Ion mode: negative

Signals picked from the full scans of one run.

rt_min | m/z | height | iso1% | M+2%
16.82 | 693.529 | 6.2e1 | - | -
16.83 | 815.600 | 8.9e1 | 55 | -
16.83 | 913.683 | 6.2e1 | - | -
16.83 | 541.422 | 6.0e1 | - | -
16.84 | 888.688 | 1.0e2 | - | -
16.84 | 685.500 | 8.8e1 | - | -
16.84 | 713.499 | 9.4e1 | - | -
16.84 | 899.666 | 7.7e1 | 61 | -
16.84 | 943.731 | 7.6e1 | - | -
16.85 | 684.510 | 1.3e2 | - | -
16.85 | 495.317 | 1.1e2 | 33 | -
16.85 | 699.505 | 1.0e2 | - | -
16.85 | 931.685 | 6.7e1 | - | -
16.85 | 885.679 | 6.5e1 | - | -
16.85 | 711.504 | 5.6e1 | - | -
16.86 | 670.519 | 1.2e2 | - | -
16.86 | 903.677 | 1.2e2 | 48 | -
16.86 | 929.704 | 1.0e2 | 74 | -
16.86 | 873.670 | 6.6e1 | 68 | -
16.86 | 886.674 | 6.2e1 | - | -
16.87 | 915.678 | 2.0e2 | 61 | -
16.87 | 405.268 | 1.3e2 | - | -
16.87 | 467.330 | 1.1e2 | - | -
16.87 | 977.701 | 9.4e1 | 60 | -
16.87 | 831.600 | 7.4e1 | - | -
16.87 | 585.399 | 5.4e1 | - | -
16.88 | 451.324 | 2.4e2 | 34 | -
16.88 | 263.165 | 8.7e1 | 24 | -
16.88 | 685.506 | 8.5e1 | - | -
16.89 | 1050.798 | 7.1e1 | - | -
16.90 | 437.337 | 9.1e2 | 41 | -
16.90 | 481.338 | 1.1e2 | - | -
16.90 | 913.666 | 6.9e1 | - | -
16.90 | 829.609 | 5.8e1 | - | -
16.92 | 918.677 | 5.7e1 | - | -
16.94 | 1049.785 | 9.1e1 | - | -
16.98 | 791.494 | 2.4e2 | - | -
16.98 | 781.460 | 1.4e2 | 55 | 48
16.98 | 719.439 | 7.8e1 | - | -
16.98 | 679.411 | 6.6e1 | - | -
16.98 | 860.586 | 6.2e1 | - | -
16.99 | 929.687 | 7.7e1 | - | -
16.99 | 263.167 | 7.2e1 | - | -
17.01 | 899.657 | 5.8e1 | 89 | -
17.01 | 860.606 | 5.9e1 | - | -
17.02 | 495.342 | 3.7e2 | 41 | 12
17.02 | 713.504 | 6.9e1 | - | -
17.03 | 918.689 | 8.1e1 | - | -
17.03 | 1035.770 | 7.3e1 | 83 | -
17.04 | 697.509 | 3.9e2 | 53 | 106
17.04 | 1120.842 | 2.2e2 | 50 | 21
17.04 | 929.698 | 1.1e2 | - | -
17.04 | 859.594 | 1.0e2 | - | -
17.04 | 885.672 | 8.7e1 | - | -
17.04 | 930.713 | 6.7e1 | - | -
17.05 | 466.336 | 1.1e3 | 28 | -
17.05 | 697.515 | 3.8e2 | 54 | -
17.05 | 915.685 | 2.7e2 | - | -
17.05 | 1063.775 | 2.2e2 | 80 | 40
17.05 | 1121.841 | 1.2e2 | - | -
17.06 | 1079.795 | 7.7e1 | - | -
17.06 | 939.705 | 5.7e1 | - | -
17.06 | 1051.799 | 5.5e1 | - | -
17.06 | 1119.839 | 2.7e2 | - | -
17.06 | 452.410 | 1.5e2 | - | -
17.06 | 917.680 | 1.4e2 | - | -
17.06 | 685.511 | 8.1e1 | - | -
17.07 | 480.317 | 2.8e2 | - | -
17.07 | 991.734 | 7.0e1 | - | -
17.08 | 479.315 | 7.6e2 | 36 | -
17.09 | 899.668 | 7.2e1 | - | -
17.10 | 684.514 | 1.0e2 | - | -
17.10 | 941.722 | 7.2e1 | - | -
17.11 | 913.672 | 6.5e1 | 70 | -
17.12 | 100.931 | 2.5e2 | - | -
17.13 | 481.329 | 8.5e2 | 34 | 8
17.15 | 571.388 | 8.5e1 | - | -
17.15 | 918.686 | 7.4e1 | - | -
17.15 | 831.613 | 6.2e1 | - | -
17.16 | 1051.797 | 5.6e1 | - | -
17.17 | 599.380 | 7.1e1 | - | -
17.18 | 451.349 | 1.1e3 | 36 | 8
17.18 | 527.444 | 3.3e2 | 42 | 15
17.18 | 1077.788 | 1.6e2 | - | -
17.18 | 467.332 | 8.9e1 | - | -
17.18 | 101.932 | 6.0e1 | - | -
17.19 | 713.520 | 6.3e1 | - | -
17.21 | 573.429 | 8.7e1 | - | -
17.22 | 669.521 | 1.2e3 | 49 | 15
17.23 | 685.498 | 5.9e1 | - | -
17.23 | 451.340 | 2.9e2 | - | -
17.23 | 1440.025 | 7.0e1 | 94 | 42
17.24 | 992.751 | 6.0e1 | - | -
17.24 | 725.549 | 5.8e1 | - | -
17.24 | 144.923 | 5.6e1 | - | -
17.25 | 479.345 | 2.9e2 | 36 | -
17.25 | 889.681 | 8.4e1 | - | -
17.26 | 573.436 | 9.0e1 | - | -
17.27 | 829.624 | 7.3e1 | 76 | -
17.27 | 873.660 | 6.4e1 | - | -
17.27 | 859.632 | 5.5e1 | - | -
17.27 | 1035.754 | 5.5e1 | - | -
17.28 | 199.851 | 5.4e1 | - | -
17.28 | 845.615 | 9.2e1 | 73 | -
17.28 | 920.693 | 5.7e1 | - | -
17.32 | 263.164 | 8.1e1 | - | -
17.32 | 831.606 | 5.6e1 | - | -
17.33 | 200.856 | 9.3e1 | - | -
17.34 | 913.662 | 5.7e1 | - | -
17.34 | 904.694 | 5.6e1 | - | -
17.35 | 697.513 | 4.4e2 | 57 | 40
17.35 | 452.351 | 7.6e1 | - | -
17.36 | 684.511 | 1.2e2 | - | -
17.36 | 112.985 | 9.8e1 | - | -
17.36 | 1035.770 | 6.3e1 | - | -
17.36 | 700.509 | 6.1e1 | - | -
17.37 | 991.749 | 7.6e1 | - | -
17.37 | 437.343 | 6.0e1 | - | -
17.37 | 234.820 | 5.8e1 | - | -
17.38 | 136.890 | 2.0e2 | - | -
17.38 | 263.167 | 7.9e1 | - | -
17.38 | 199.805 | 7.7e1 | - | -
17.39 | 115.916 | 4.4e2 | - | -
17.39 | 1078.791 | 1.3e2 | - | -
17.39 | 943.729 | 1.2e2 | - | -
17.39 | 195.811 | 1.1e2 | - | -
17.39 | 889.676 | 1.1e2 | - | -
17.39 | 479.327 | 1.0e2 | - | -
17.39 | 919.675 | 9.8e1 | - | -
17.39 | 942.733 | 6.7e1 | - | -
17.39 | 1065.779 | 6.1e1 | - | -
17.39 | 683.509 | 1.9e2 | - | -
17.40 | 467.323 | 1.9e2 | - | -
17.40 | 1049.790 | 1.7e2 | 75 | 43
17.40 | 899.660 | 1.7e2 | 63 | -
17.40 | 641.488 | 1.1e2 | 56 | -
17.40 | 727.507 | 6.0e1 | - | -
17.40 | 767.627 | 5.8e1 | - | -
17.40 | 874.671 | 5.5e1 | - | -
17.41 | 915.670 | 5.4e2 | - | -
17.41 | 467.317 | 2.0e2 | 40 | -
17.41 | 941.723 | 9.5e1 | - | -
17.41 | 897.676 | 6.3e1 | - | -
17.42 | 405.273 | 9.5e1 | - | -
17.45 | 873.668 | 1.2e2 | - | -
17.46 | 885.675 | 4.1e2 | 65 | -
17.46 | 1120.846 | 1.6e2 | - | -
17.46 | 831.611 | 5.7e1 | - | -
17.47 | 929.697 | 1.1e2 | - | -
17.47 | 1079.797 | 6.9e1 | - | -
17.48 | 942.730 | 6.5e1 | - | -
17.48 | 767.621 | 5.7e1 | - | -
17.49 | 916.676 | 3.4e2 | 78 | -
17.49 | 437.344 | 6.0e1 | - | -
17.50 | 943.737 | 9.0e1 | - | -
17.50 | 929.686 | 1.2e2 | 73 | -
17.50 | 711.516 | 5.6e1 | 55 | -
17.51 | 901.678 | 3.8e2 | - | -
17.51 | 872.661 | 1.3e2 | - | -
17.53 | 888.680 | 1.8e2 | - | -
17.53 | 713.513 | 7.9e1 | - | -
17.54 | 902.686 | 2.6e2 | 51 | -
17.55 | 871.660 | 1.8e2 | - | -
17.55 | 931.672 | 6.1e1 | - | -
17.56 | 929.681 | 1.3e2 | - | -
17.56 | 160.842 | 1.0e2 | - | -
17.56 | 495.320 | 6.5e1 | - | -
17.56 | 787.569 | 6.1e1 | - | -
17.56 | 669.490 | 8.0e2 | 48 | 15
17.56 | 1078.806 | 1.1e2 | - | -
17.56 | 941.733 | 7.0e1 | - | -
17.59 | 685.514 | 2.8e2 | 52 | 18
17.61 | 132.868 | 2.1e2 | - | -
17.61 | 529.426 | 2.5e2 | 40 | -
17.61 | 134.864 | 2.2e2 | - | -
17.61 | 223.800 | 8.9e1 | - | -
17.61 | 125.901 | 7.7e1 | - | -
17.61 | 221.800 | 5.9e1 | - | -
17.62 | 123.903 | 9.4e1 | - | -
17.63 | 465.338 | 1.6e2 | - | -
17.66 | 1050.801 | 1.2e2 | 53 | -
17.66 | 199.848 | 5.5e1 | - | -
17.66 | 234.820 | 6.5e1 | - | -
17.67 | 719.472 | 1.1e2 | 60 | -
17.67 | 160.845 | 5.9e1 | - | -
17.68 | 697.482 | 1.6e3 | 52 | 16
17.68 | 134.890 | 4.3e2 | - | -
17.69 | 944.735 | 7.6e1 | - | -
17.69 | 931.692 | 5.7e1 | - | -
17.70 | 134.861 | 9.2e1 | - | -
17.71 | 451.341 | 1.1e2 | - | -
17.71 | 1078.801 | 9.6e1 | - | -
17.71 | 941.716 | 7.6e1 | - | -
17.71 | 467.325 | 6.6e1 | - | -
17.72 | 1050.795 | 1.3e2 | - | -
17.72 | 1121.833 | 5.8e1 | - | -
17.73 | 897.678 | 7.2e1 | - | -
17.73 | 655.513 | 6.1e1 | - | -
17.74 | 683.514 | 1.9e2 | 53 | -
17.74 | 613.431 | 1.3e2 | - | -
17.75 | 572.432 | 1.9e2 | - | -
17.75 | 903.685 | 1.3e2 | - | -
17.76 | 683.507 | 1.8e2 | 58 | -
17.76 | 479.332 | 5.5e1 | - | -
17.77 | 904.689 | 7.2e1 | - | -
17.78 | 887.688 | 5.2e2 | 69 | 28
17.79 | 135.895 | 8.0e1 | - | -
17.79 | 160.842 | 6.1e1 | - | -
17.79 | 200.854 | 5.6e1 | - | -
17.82 | 102.910 | 5.2e2 | 11 | -
17.82 | 330.753 | 4.9e2 | - | -
17.82 | 157.933 | 6.9e1 | - | -
17.83 | 172.827 | 1.0e3 | - | -
17.83 | 324.757 | 9.6e2 | - | -
17.83 | 168.832 | 8.8e2 | - | -
17.83 | 174.828 | 6.2e2 | - | -
17.83 | 560.603 | 1.3e2 | - | -
17.83 | 112.985 | 1.2e2 | - | -
17.83 | 171.836 | 9.3e1 | - | -
17.84 | 116.927 | 1.9e2 | - | -
17.84 | 176.830 | 1.8e2 | - | -
17.84 | 304.708 | 1.3e2 | - | -
17.84 | 141.868 | 1.1e2 | - | -
17.84 | 163.844 | 5.7e1 | - | -
17.85 | 302.716 | 7.6e1 | - | -
17.85 | 161.847 | 7.3e1 | - | -
17.86 | 195.797 | 1.1e3 | - | -
17.86 | 199.796 | 9.3e2 | - | -
17.86 | 164.833 | 5.2e2 | - | -
17.86 | 201.801 | 3.2e2 | - | -
17.86 | 193.816 | 1.6e2 | - | -
17.86 | 158.846 | 1.6e2 | - | -
17.86 | 269.737 | 9.4e1 | - | -
17.86 | 196.814 | 6.6e1 | - | -
17.87 | 160.830 | 1.0e3 | - | -
17.88 | 267.744 | 9.6e1 | - | -
17.88 | 198.812 | 7.4e1 | - | -
17.88 | 271.738 | 6.7e1 | - | -
17.89 | 279.769 | 6.1e1 | - | -
17.91 | 125.873 | 1.7e2 | - | -
17.91 | 127.871 | 1.3e2 | - | -
17.91 | 126.882 | 1.1e2 | - | -
17.91 | 128.878 | 7.2e1 | - | -
17.94 | 134.877 | 6.8e1 | - | -
17.94 | 136.872 | 6.6e1 | - | -
17.94 | 253.837 | 6.2e1 | - | -
17.94 | 207.830 | 5.9e1 | - | -
17.99 | 307.857 | 7.8e1 | - | -
17.99 | 218.871 | 6.0e1 | - | -
17.99 | 136.910 | 7.1e1 | - | -
18.00 | 180.899 | 8.6e1 | - | -
18.00 | 297.826 | 5.7e1 | - | -
18.01 | 217.862 | 7.1e1 | - | -
18.01 | 262.862 | 6.5e1 | - | -
18.02 | 307.855 | 9.5e1 | - | -
18.03 | 102.948 | 1.2e2 | - | -
18.04 | 190.927 | 9.8e1 | - | -
18.07 | 146.937 | 9.2e1 | - | -
18.10 | 217.862 | 6.7e1 | - | -
18.22 | 263.870 | 6.0e1 | - | -
